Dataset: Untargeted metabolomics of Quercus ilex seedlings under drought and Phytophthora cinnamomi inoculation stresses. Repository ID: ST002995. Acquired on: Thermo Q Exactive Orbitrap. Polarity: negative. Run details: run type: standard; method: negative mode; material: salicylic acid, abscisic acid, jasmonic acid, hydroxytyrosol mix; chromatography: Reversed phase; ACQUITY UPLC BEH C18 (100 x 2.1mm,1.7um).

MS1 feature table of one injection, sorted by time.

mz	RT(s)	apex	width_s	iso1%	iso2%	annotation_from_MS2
101.9337	461	2.1e6	6	-	-
91.0036	463	3.9e6	17	3	-
112.9855	464	3.4e8	8	2	-
116.9284	464	2.4e7	213	-	-
100.9335	464	1.9e7	3	-	-
117.9286	464	3.0e6	28	-	-
144.9233	464	2.8e6	29	-	-
78.9590	466	2.3e6	12	-	-
112.9855	470	3.3e8	4	-	-
211.1338	471	2.3e6	3	16	-
113.9887	475	7.4e6	14	-	-
115.9205	475	4.0e6	30	-	-
112.9855	477	3.3e8	3	-	-
91.0036	478	3.5e6	14	-	-
305.0817	482	1.3e6	4	20	17
78.9589	483	2.0e6	6	-	-
144.9233	484	2.6e6	7	-	-
115.9205	485	4.0e6	6	-	-
242.1761	485	2.2e6	3	13	-
130.9440	487	9.7e6	37	-	-
96.9695	487	1.9e7	7	-	-
112.9855	488	3.3e8	3	-	-
96.9695	493	1.9e7	23	-	-
117.9286	493	2.7e6	27	-	-
174.9559	494	1.4e7	92	-	-
78.9590	494	1.9e6	5	-	-
112.9855	498	3.4e8	8	-	-
91.0036	498	3.5e6	8	-	-
144.9233	498	2.8e6	21	-	-
174.9559	499	1.4e7	5	-	-
130.9440	499	9.9e6	10	-	-
112.9855	501	3.4e8	2	2	-
100.9335	502	2.0e7	39	-	-
115.9205	504	4.3e6	10	-	-
174.9559	505	1.5e7	7	-	-
78.9590	507	1.9e6	15	-	-
100.9335	508	2.1e7	7	-	-
113.9887	508	7.5e6	6	-	-
91.0036	508	2.9e6	3	-	-
130.9440	508	1.0e7	8	-	-
91.0036	510	3.3e6	3	-	-
144.9233	512	2.6e6	11	-	-
113.9887	513	7.6e6	5	-	-
78.9590	513	1.8e6	6	-	-
130.9440	518	1.1e7	10	-	-
293.1759	519	1.6e7	3	18	-
361.1630	519	2.4e6	3	20	-
78.9590	519	1.8e6	24	-	-
100.9335	521	2.2e7	15	-	-
96.9695	522	1.8e7	136	-	-
91.0036	522	3.9e6	12	-	-
144.9233	522	2.9e6	21	-	-
112.9855	525	3.5e8	10	-	-
174.9559	525	1.5e7	14	-	-
130.9440	525	1.1e7	6	-	-
91.0036	525	3.2e6	5	-	-
112.9855	529	3.4e8	6	-	-
100.9335	529	2.2e7	4	-	-
130.9440	529	1.1e7	4	-	-
248.0798	529	1.5e6	123	-	-
174.9559	529	1.5e7	6	-	-
194.0821	529	2.0e6	4	-	-	C10H12NO3-
91.0036	530	3.4e6	11	3	-
100.9335	532	2.2e7	6	-	-
130.9440	532	1.1e7	7	-	-
115.9205	534	4.4e6	17	-	-
112.9855	536	3.5e8	6	-	-
174.9559	536	1.6e7	6	-	-
117.9286	536	2.8e6	107	-	-
131.9442	536	1.3e6	41	-	-
112.9855	538	3.4e8	3	-	-
174.9559	539	1.5e7	4	-	-
130.9440	539	1.1e7	3	-	-
331.2487	541	2.0e6	3	-	-	C18H35O5-
91.0036	542	2.9e6	5	-	-
174.9559	542	1.6e7	3	-	-
100.9335	543	2.3e7	9	-	-
130.9440	543	1.1e7	4	-	-
412.9662	544	1.5e6	4	-	-
78.9590	549	1.6e6	119	-	-
174.9559	550	1.6e7	7	-	-
130.9440	550	1.2e7	7	-	-
115.9205	550	4.9e6	15	-	-
91.0036	551	3.0e6	10	-	-
113.9887	552	7.9e6	3	-	-
144.9233	552	2.9e6	16	-	-
174.9559	553	1.6e7	3	-	-
269.1216	553	2.6e6	5	15	-	C14H21O3S-
112.9855	554	3.5e8	15	-	-
100.9335	558	2.4e7	12	-	-
130.9440	560	1.2e7	8	-	-
144.9233	560	2.7e6	6	-	-
113.9887	561	7.9e6	8	-	-
112.9855	563	3.4e8	2	-	-
269.1311	563	4.8e6	4	16	-
101.9337	563	3.1e6	110	-	-
112.9855	566	3.6e8	4	-	-
130.9440	566	1.2e7	13	-	-
144.9233	566	3.0e6	31	-	-
91.0036	567	3.2e6	36	-	-
174.9560	570	1.8e7	6	-	-
283.1372	571	1.5e6	8	17	-	C15H23O3S-
113.9887	574	8.5e6	13	-	-
101.9337	576	3.1e6	6	-	-
112.9855	577	3.7e8	10	2	-
313.2383	577	1.5e6	5	-	-	C18H33O4-
221.1546	579	2.2e6	3	-	-	C14H21O2-
174.9559	580	1.7e7	18	-	-
112.9855	583	3.7e8	12	-	-
112.9897	585	2.4e6	87	-	-
250.1447	589	1.9e6	3	-	-
112.9817	593	3.3e6	22	-	-
100.9335	597	2.7e7	9	0	-
130.9440	597	1.3e7	11	-	-
297.1527	597	1.0e7	8	17	4
112.9855	597	3.8e8	6	2	-
91.0036	597	3.1e6	36	-	-
266.9188	597	2.4e6	238	-	-
131.9442	597	1.6e6	59	-	-
174.9559	599	1.8e7	13	-	-
115.9205	599	5.2e6	26	-	-
130.9440	605	1.4e7	4	-	-
112.9855	606	3.7e8	23	2	-
115.9205	606	5.5e6	11	-	-
131.9442	606	1.6e6	6	-	-
613.2802	606	1.5e6	3	39	-
265.1479	613	2.9e7	3	13	4	C12H26O4S [M-H]-
333.1351	613	3.1e6	3	13	-
100.9335	614	2.8e7	19	-	-
144.9233	614	3.3e6	29	-	-
112.9816	614	2.5e6	13	6	-
478.3900	614	1.6e6	3	33	-
131.9442	614	1.6e6	10	-	-
297.1527	615	5.9e6	7	-	-
115.9205	615	5.5e6	11	-	-
311.1685	618	1.5e7	15	17	4	C17H27O3S-
299.2589	618	4.0e6	3	22	-
379.1558	618	1.7e6	16	19	-
174.9559	620	1.9e7	29	-	-
144.9233	621	3.3e6	6	-	-
144.9233	627	3.2e6	13	-	-
115.9205	628	5.5e6	18	-	-
131.9442	628	1.6e6	3	-	-
91.0036	629	2.7e6	16	-	-
112.9816	632	2.5e6	19	-	-
131.9442	632	1.7e6	3	-	-
100.9336	633	2.8e7	7	-	-
309.1739	634	8.8e6	4	15	-
461.1591	634	2.3e6	18	23	-
327.1797	634	2.3e6	17	-	-
174.9559	636	1.9e7	12	-	-
144.9234	637	3.2e6	3	-	-
529.1461	638	1.3e6	18	-	-
112.9855	639	3.5e8	10	-	-
325.1842	639	5.4e7	18	19	2	C18H29O3S-
130.9440	639	1.4e7	3	-	-
311.1685	639	1.3e7	8	18	5	C17H27O3S-
393.1715	639	6.0e6	18	-	-
130.9440	646	1.5e7	7	-	-
353.2001	646	4.6e6	4	18	4
144.9236	648	3.2e6	6	-	-
131.9442	648	1.9e6	14	-	-
421.2264	650	1.3e6	4	29	-	C20H37O7S-
339.1995	652	3.7e6	22	20	5
397.2261	654	2.2e6	4	24	-
455.2502	655	1.6e6	4	25	-
91.0036	657	2.7e6	8	-	-
100.9335	659	2.9e7	43	-	-
144.9233	659	3.8e6	12	-	-
101.9337	660	3.9e6	191	7	-
144.9233	661	3.5e6	7	-	-
113.9887	663	7.1e6	5	-	-
669.5785	663	2.6e6	3	-	-
737.5658	663	1.6e6	2	42	-
174.9559	665	2.0e7	20	-	-
130.9440	665	1.6e7	5	2	-
377.2726	665	8.7e6	5	23	4
91.0036	665	2.5e6	9	-	-
112.9818	667	1.9e6	12	-	-
459.3268	667	1.4e6	3	-	-
144.9233	674	3.2e6	8	-	-
115.9205	674	5.2e6	16	-	-
391.2884	675	4.0e6	13	22	-
293.1792	676	7.5e6	6	14	4	C14H29O4S-
174.9559	678	2.1e7	8	-	-
144.9233	678	2.7e6	8	-	-
91.0036	678	2.4e6	5	-	-
362.9406	685	2.3e6	168	-	-
505.3325	685	1.4e6	4	41	-
174.9560	687	2.2e7	8	-	-
130.9440	687	1.2e7	5	-	-
144.9233	687	2.6e6	6	-	-
718.8550	690	1.7e6	140	-	-
174.9559	692	2.2e7	3	-	-
115.9205	692	4.6e6	35	-	-
144.9233	692	2.6e6	14	-	-
112.9822	696	1.6e6	7	-	-
449.3123	696	1.4e6	4	31	-
100.9335	697	2.3e7	7	-	-
174.9559	697	2.3e7	6	-	-
